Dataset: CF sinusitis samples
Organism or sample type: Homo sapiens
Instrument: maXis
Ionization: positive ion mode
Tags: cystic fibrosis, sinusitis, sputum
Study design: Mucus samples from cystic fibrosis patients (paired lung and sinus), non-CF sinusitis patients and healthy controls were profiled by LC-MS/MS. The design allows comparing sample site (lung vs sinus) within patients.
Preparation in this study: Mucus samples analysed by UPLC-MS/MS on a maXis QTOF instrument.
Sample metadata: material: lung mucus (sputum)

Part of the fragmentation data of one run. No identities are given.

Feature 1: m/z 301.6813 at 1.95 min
strong (>30%): 120.015 129.101 147.114 159.079 180.075 181.107 183.113 195.121 203.054 206.943 207.883 212.071 212.925 215.937 222.936 227.886 230.944 231.940 233.909 242.096 246.085 250.933 253.928 262.934 267.103 269.917 271.914 282.920

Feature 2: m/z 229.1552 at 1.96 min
strong (>30%): 116.070 117.959 118.944 119.980 125.071 134.949 152.952 162.961 163.942 164.926 166.940 169.943 170.046 173.017 173.903 175.094 176.972 181.930 182.937 182.973 186.969 191.945 193.152 193.964 198.934 200.011 200.944 224.943

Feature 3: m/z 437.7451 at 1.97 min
strong (>30%): 127.088 155.083 156.083 302.890 312.185 380.232
medium (5-30%): 110.074 120.074 126.053 195.112 223.165 252.138 283.181 292.180 296.876 297.896 308.867 312.684 327.683 330.846 343.423 350.187 354.397 360.709 361.714 365.353 365.836 366.823

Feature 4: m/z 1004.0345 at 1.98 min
strong (>30%): 470.893 859.638 881.304 943.990 944.986
medium (5-30%): 157.087 492.796 797.683 827.340 843.753 859.678 881.605 919.872 922.052 924.084 924.919 935.870 945.078 945.988 952.172
weak (<5%): 207.201

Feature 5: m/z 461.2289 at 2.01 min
strong (>30%): 128.987 137.068 155.084 156.049 173.090 182.965 187.111 211.107 215.103 245.076 255.134 257.118 285.118 291.891 294.925 304.336 312.160 314.863 334.887 335.048 336.375 343.818 365.909 369.886 374.848 385.832 406.833 422.349

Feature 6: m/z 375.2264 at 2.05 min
strong (>30%): 126.097 130.104 132.105 186.134 203.048 253.087 264.164 265.148 265.914 266.128 274.102 292.027 293.064 293.887 294.003 301.683 305.897 306.900 308.902 316.904 317.020 325.916 330.933 331.393 338.880 354.899 369.110 372.229

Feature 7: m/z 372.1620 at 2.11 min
strong (>30%): 134.940 156.079 243.048 257.166 258.051 283.081 292.905 293.867 296.112 301.341 303.220 304.142 313.346 314.662 321.383 327.881 331.995 335.080 336.890 338.821 338.913 340.185 342.016 343.398 345.899 350.154 352.891 354.893

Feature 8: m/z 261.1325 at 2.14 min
strong (>30%): 97.960 110.077 124.975 133.941 133.981 134.077 142.988 159.094 165.942 200.927 202.943 218.942 235.875 236.952 261.133
medium (5-30%): 126.043 143.998 144.083 154.954 164.068 166.075 172.946 178.995 180.016 199.086 208.929 227.896 236.086

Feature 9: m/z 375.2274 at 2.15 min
strong (>30%): 97.030 132.097 159.077 187.107 187.153 203.145 215.139 229.123 243.132 254.952 260.142 261.846 266.735 268.030 282.886 288.116 294.905 295.195 312.888 312.922 314.037 315.888 317.371 319.709 321.383 329.885 340.847 354.888

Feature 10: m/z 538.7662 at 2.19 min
strong (>30%): 191.048 244.128 405.854 406.845 426.852 445.833 447.835 451.841 459.343 460.230 478.973 538.769
medium (5-30%): 209.116 312.139 339.173 341.891 352.949 355.203 395.180 397.105 406.922 409.189 410.873 413.892 457.319 477.780 480.485 510.514

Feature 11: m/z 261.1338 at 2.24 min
strong (>30%): 109.109 119.960 125.972 133.979 134.946 164.967 184.944 200.928 208.926 218.933 231.958 236.950 237.950 254.960 255.954
medium (5-30%): 107.048 115.968 124.973 158.931 167.007 170.924 175.126 176.905 178.900 203.062 232.947 235.952 238.914

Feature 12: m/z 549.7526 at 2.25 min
strong (>30%): 102.053 127.088 155.083 205.069 244.139 323.170 329.161 385.316 390.125 398.185 401.141 411.176 431.325 434.982 452.116 452.836 462.809 467.345 471.467 472.721 473.223 473.821 475.417 485.020 486.823 494.817 512.819 549.757

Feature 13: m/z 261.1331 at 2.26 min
strong (>30%): 95.048 102.976 106.965 121.985 133.978 135.929 136.973 140.926 152.927 153.958 156.958 158.934 168.921 169.030 176.903 180.916 194.909 198.946 199.991 200.923 210.948 212.920 218.936 218.954 219.938 236.947 238.942 254.954

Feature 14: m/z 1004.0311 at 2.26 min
strong (>30%): 812.960 943.994 945.006
medium (5-30%): 134.998 755.667 802.096 836.657 845.031 922.578 944.181 945.466 945.986 946.200 949.601 954.329 968.640

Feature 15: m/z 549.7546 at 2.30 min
strong (>30%): 127.086 155.083 196.955 401.843 413.273 419.813 435.007 435.227 441.962 445.702 460.956 472.704 472.985 473.225 476.554 479.809 492.778 504.305 505.306 519.007 549.753
medium (5-30%): 115.957 259.084 306.155 346.132 348.131 462.813 489.285

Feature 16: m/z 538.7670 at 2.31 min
strong (>30%): 101.956 127.059 229.087 244.130 244.991 245.136 342.229 377.709 392.171 395.137 402.885 421.078 423.806 432.011 440.349 448.837 449.821 457.340 462.242 462.316 462.856 464.141 464.866 487.812 489.492 498.495 507.510 530.253

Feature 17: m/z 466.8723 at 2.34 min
strong (>30%): 120.078 122.025 155.083 156.064 198.124 223.929 273.151 275.901 293.901 298.219 300.757 310.918 312.170 314.379 316.850 329.848 332.879 343.818 352.874 357.401 367.151 367.880 368.892 369.121 370.887 372.884 375.361 388.338

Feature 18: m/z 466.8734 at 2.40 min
strong (>30%): 292.908 339.995 348.235 350.895 352.875 365.133 370.885 388.898 406.308
medium (5-30%): 165.104 257.076 288.119 323.095 325.047 332.862 359.866 362.813 363.340 366.873 369.890 375.866 384.894 387.883 393.840 395.845 416.858 434.144 452.980

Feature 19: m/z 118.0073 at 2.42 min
strong (>30%): 87.865 97.995 103.055 104.950

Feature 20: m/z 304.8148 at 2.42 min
strong (>30%): 129.101 145.094 159.113 198.076 199.907 200.087 215.119 217.960 219.101 222.906 224.895 227.025 233.905 245.898 248.047 248.941 251.115 255.878 257.105 260.917 262.926 263.905 270.745 274.907 300.147
medium (5-30%): 185.133 263.081 280.948

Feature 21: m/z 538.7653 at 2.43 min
strong (>30%): 127.086 155.088 243.069 244.130 252.135 278.901 318.170 355.166 379.145 401.827 406.400 417.195 429.830 437.380 450.978 451.494 462.299 466.163 466.236 466.721 478.807 481.000 498.489 500.811 501.132 525.502 535.278 536.246

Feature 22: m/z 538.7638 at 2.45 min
strong (>30%): 127.089 243.930 244.133 339.833 340.155 366.682 388.883 395.481 414.204 417.199 452.353 470.331 475.990 476.997 493.330 508.026
medium (5-30%): 147.079 232.941 245.190 353.169 392.223 429.333 436.103 442.490 443.223 480.479 484.805 498.500

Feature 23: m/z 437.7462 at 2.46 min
strong (>30%): 127.087 155.081
medium (5-30%): 156.083 186.120 195.115 196.118 198.060 224.142 244.129 252.136 253.138 266.157 283.181 312.183 312.681 327.823 349.194 355.886 356.972 360.708 361.208 361.718 380.232 381.235 407.359 409.235 429.246 437.751

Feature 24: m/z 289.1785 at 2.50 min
strong (>30%): 111.070 120.084 124.111 129.102 131.086 132.098 152.905 163.146 182.933 193.947 195.923 200.081 220.080 221.924 225.863 229.928 230.925 236.037 244.138 244.941 246.051 250.936 253.173 260.884 263.901 266.898 268.947 271.177

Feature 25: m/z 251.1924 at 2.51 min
strong (>30%): 129.103 200.945 234.943
medium (5-30%): 120.082 135.999 136.950 163.961 166.958 170.963 173.022 177.928 187.936 188.905 192.892 193.936 197.168 202.088 202.133 202.952 204.936 208.113 211.127 216.930 216.968 230.931 230.936 235.939 241.994

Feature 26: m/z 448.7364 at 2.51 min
strong (>30%): 127.086 133.104 155.082 158.134 202.122 204.144 243.131 245.099 274.933 311.081 324.233 333.160 340.009 349.368 351.926 358.915 359.873 367.830 367.880 368.731 371.703 374.833 381.189 389.842 390.836 398.888 429.364 448.738

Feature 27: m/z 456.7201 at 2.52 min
strong (>30%): 328.873 344.182 344.675 357.875 364.908 426.083 456.713
medium (5-30%): 129.105 149.034 272.089 313.201 326.117 335.376 336.182 363.234 364.072 365.875 366.872 371.197 372.882 374.671 386.047 387.848 390.136 390.176 416.187 422.819 455.202

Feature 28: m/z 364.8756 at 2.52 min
strong (>30%): 165.051 170.136 171.079 179.073 185.101 200.104 217.129 226.130 227.016 244.166 259.168 265.914 268.096 277.129 282.910 304.928 305.861 311.886 312.913 315.195 316.857 323.878 328.899 331.056 331.219 341.199 341.699 354.742

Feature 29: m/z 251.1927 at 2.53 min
strong (>30%): 129.102 143.032 198.928 212.922 216.931 234.944 235.937
medium (5-30%): 157.113 162.938 164.928 167.924 169.914 172.975 173.928 182.944 184.961 185.044 191.943 198.062 198.964 200.945 201.921 206.912 214.186 214.919 215.885 223.909 239.940

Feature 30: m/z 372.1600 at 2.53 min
strong (>30%): 110.076 123.049 127.085 129.107 131.029 186.129 221.041 226.160 233.084 244.165 246.882 263.067 263.974 267.864 273.134 284.858 295.110 299.902 303.348 312.914 336.656 336.777 338.188 339.048 354.894 356.051 356.888 360.164

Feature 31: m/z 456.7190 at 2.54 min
strong (>30%): 392.676 450.239 456.722
medium (5-30%): 129.102 217.126 285.090 306.162 308.171 317.879 325.891 331.063 335.175 339.103 351.876 352.964 353.308 357.675 358.851 377.953 380.992 382.692 383.326 387.350 391.065 397.173 402.461 404.981 449.224

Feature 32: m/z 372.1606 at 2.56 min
strong (>30%): 110.074 127.085 141.068 155.082 157.105 199.108 203.105 217.132 223.132 226.153 235.121 252.135 261.110 269.169 271.118 274.771 275.795 278.980 286.887 295.120 308.667 325.880 328.880 330.397 338.924 354.882 358.105 359.149

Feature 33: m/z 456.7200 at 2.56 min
strong (>30%): 195.082 256.139 277.052 293.945 315.159 316.079 338.177 344.165 348.840 352.100 362.892 364.828 364.893 374.656 375.951 380.883 382.349 396.241 397.736 401.033 402.829 405.690 418.110 431.155 434.704 448.218 448.277 448.701

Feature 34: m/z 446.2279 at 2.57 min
strong (>30%): 102.056 115.051 127.087 133.060 155.082 159.081 181.064 187.071 188.080 201.084 203.141 216.114 238.044 243.156 244.094 255.083 265.148 274.082 288.078 314.972 326.869 327.182 345.847 350.839 356.341 363.947 371.143 387.335

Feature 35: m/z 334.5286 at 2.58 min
strong (>30%): 162.115 254.163 294.155
medium (5-30%): 127.086 141.106 147.076 194.133 195.116 197.103 215.138 227.106 233.798 239.083 244.129 244.876 255.171 260.923 269.923 276.079 276.893 293.976 295.166 304.897 308.126 311.188 312.912 329.190 329.898

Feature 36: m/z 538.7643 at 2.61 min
strong (>30%): 155.086 244.131 245.134 252.135 461.743 499.245
medium (5-30%): 183.156 227.103 257.156 332.677 345.174 359.243 364.163 383.210 383.689 421.217 424.482 429.458 452.201 466.141 469.568 469.697 470.733 474.072 489.985 498.494 499.103 530.766

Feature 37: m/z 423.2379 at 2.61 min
strong (>30%): 136.079 141.072 170.035 195.118 207.112 210.110 213.081 244.129 247.090 248.142 284.079 290.176 292.987 293.870 301.690 303.071 326.191 326.683 342.738 357.167 358.372 359.277 373.851 374.706 375.213 378.868 398.848 412.764

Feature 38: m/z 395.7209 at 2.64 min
strong (>30%): 120.080 129.102 156.078 159.113 233.149 256.093 306.895 314.284 317.215 319.150 344.099
medium (5-30%): 116.073 118.084 131.102 133.071 141.101 186.129 217.082 277.066 292.789 298.100 304.069 311.201 324.326 341.733 342.130 381.233 383.471

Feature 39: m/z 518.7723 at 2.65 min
strong (>30%): 127.086 155.082 217.118 228.189 262.088 291.133 304.149 336.083 353.083 437.276 441.736 476.759 491.765 492.884 500.757 501.769 507.497 516.250
medium (5-30%): 173.127 187.072 215.154 233.151 404.224 433.249 475.269 480.499 512.233 514.704

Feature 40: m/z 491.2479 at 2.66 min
strong (>30%): 117.102 129.101 140.076 155.084 173.089 186.107 200.143 226.152 230.115 244.168 269.090 280.143 288.119 309.878 323.217 348.718 357.013 358.836 364.441 386.857 409.845 412.168 416.139 435.659 436.386 452.141 454.697 457.221

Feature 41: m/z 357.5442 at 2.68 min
strong (>30%): 129.102 136.075 162.115 186.125 244.130 254.164 255.169
medium (5-30%): 127.087 130.049 143.062 145.100 147.077 147.111 164.106 167.117 176.114 185.097 196.119 200.140 213.089 244.170 248.134 275.111 277.772 283.177 284.188 294.166 329.160

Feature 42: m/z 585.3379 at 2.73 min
strong (>30%): 127.084 155.082 252.135 323.208 351.209 371.203 431.213 585.337
medium (5-30%): 113.103 129.102 169.131 195.114 227.106 234.123 244.127 254.153 294.179 325.229 352.203 372.199 412.223 438.229 439.240 447.199 497.224 517.240 567.274 583.318

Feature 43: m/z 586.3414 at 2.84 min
strong (>30%): 127.084 147.116 185.166 187.107 213.160 253.094 300.193 480.269 561.277 577.765 584.264 586.339
medium (5-30%): 383.171 427.190 432.143 437.255 448.766 458.213 482.713 493.233 495.118 496.900 497.219 548.742 550.133 566.156 570.306 584.789

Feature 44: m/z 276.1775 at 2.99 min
strong (>30%): 107.049 110.075 120.081 129.102 136.079 164.069 166.057 188.974 193.139 194.063 198.932 198.960 212.071 213.921 214.929 224.037 225.101 226.136 230.098 250.095 251.122 253.172 255.067 255.111 269.701

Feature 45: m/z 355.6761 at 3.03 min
strong (>30%): 103.056 104.053 110.071 120.081 127.086 128.110 129.105 136.080 156.075 159.089 170.094 175.115 187.145 189.089 225.102 226.160 244.127 248.133 249.085 260.200 273.105 275.131 286.154 291.101 304.159 306.160 308.138 313.662

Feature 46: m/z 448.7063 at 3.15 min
strong (>30%): 101.071 102.057 110.072 118.087 120.082 127.051 129.103 136.077 159.088 166.059 173.078 183.114 201.125 213.160 215.104 215.138 229.156 243.136 244.134 258.148 279.138 285.107 286.155 326.146 355.165 356.236 379.161 395.162

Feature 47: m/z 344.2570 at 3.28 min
strong (>30%): 103.053 110.071 120.083 129.101 173.124 185.165 199.181 231.171
medium (5-30%): 101.018 131.054 140.058 140.084 169.099 170.065 182.080 186.091 193.003 196.904 210.018 212.030 217.107 241.041 241.097 245.102 269.113 316.093 327.099 331.042

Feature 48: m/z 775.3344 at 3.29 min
strong (>30%): 283.144 414.239 415.240
medium (5-30%): 104.059 145.051 212.104 229.129 253.116 278.123 279.134 298.181 317.182 357.191 362.110 397.207 398.169 467.184 529.231 533.263 542.309 591.226 625.299 627.215 644.231 645.258 742.312 771.369 773.426

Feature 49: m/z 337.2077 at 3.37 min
strong (>30%): 114.055 120.082 129.103 130.065 157.136 159.091 186.125 214.120 227.086 246.180 290.902 299.919 303.202
medium (5-30%): 144.089 154.074 156.076 170.062 177.101 204.136 213.101 224.110 229.105 244.109 255.118 276.108 312.911 327.186 328.148

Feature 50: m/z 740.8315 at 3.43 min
strong (>30%): 143.115 159.072 185.130 189.086 189.126 259.101 391.202 443.257 446.169 531.243 532.735 563.654 569.775 593.678 624.557 625.318 631.054 646.771 647.321 647.782 669.370 678.333 695.179 695.741 720.284 720.375 738.906 740.834

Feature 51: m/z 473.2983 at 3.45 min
strong (>30%): 187.144 215.139 228.136 231.173 243.135 245.186 288.192 303.161 449.758
medium (5-30%): 136.079 147.126 216.150 229.119 246.149 279.131 302.151 309.169 325.112 342.203 343.840 383.280 420.682 426.169 462.684 471.213 471.256 471.711 473.299
